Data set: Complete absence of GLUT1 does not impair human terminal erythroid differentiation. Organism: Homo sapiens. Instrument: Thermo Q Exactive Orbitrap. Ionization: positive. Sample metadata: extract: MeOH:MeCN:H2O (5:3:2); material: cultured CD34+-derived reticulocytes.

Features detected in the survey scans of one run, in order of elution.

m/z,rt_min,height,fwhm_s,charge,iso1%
83.5365,4.10,3.4e4,2,-,-
119.5145,4.10,2.8e4,3,-,-
269.8283,4.10,2.2e4,4,-,-
267.9008,4.10,5.5e4,5,-,-
297.8676,4.10,4.0e4,4,-,-
190.9929,4.11,6.3e4,13,-,-
234.9472,4.11,3.5e4,28,-,-
101.0121,4.11,8.2e4,5,-,-
175.9567,4.11,3.6e4,4,-,-
234.9330,4.11,3.5e4,10,-,-
224.4649,4.11,3.2e4,2,-,-
296.8597,4.12,2.5e4,6,-,-
261.4908,4.12,4.7e4,7,-,-
140.9665,4.12,3.0e4,8,-,-
199.9877,4.13,2.2e5,22,-,-
116.9766,4.13,3.9e4,5,-,-
211.9404,4.14,4.9e4,17,-,-
177.0644,4.14,4.6e4,14,-,-
71.9303,4.14,3.4e4,7,-,-
203.9517,4.14,3.3e4,9,-,-
123.9486,4.14,2.7e4,6,-,-
117.9351,4.14,1.1e5,31,-,-
184.9608,4.14,4.6e4,13,-,-
226.0524,4.14,2.4e4,8,-,-
133.9747,4.15,1.1e5,17,-,-
108.9142,4.15,2.9e4,12,-,-
97.0158,4.15,2.7e4,5,-,-
108.5179,4.15,2.7e4,13,-,-
68.9436,4.15,2.5e4,2,-,-
146.9612,4.15,2.0e4,2,-,-
236.9384,4.16,8.1e4,31,-,-
145.9296,4.16,7.5e4,24,-,-
295.8964,4.16,2.3e4,2,-,-
328.4333,4.16,5.9e4,13,-,-
295.1100,4.16,3.9e4,5,-,-
117.1025,4.16,2.6e4,5,-,-
170.9730,4.16,2.4e4,20,-,-
195.9303,4.16,2.3e4,8,-,-
138.9720,4.16,2.2e4,5,-,-
156.9660,4.17,1.4e5,23,-,-
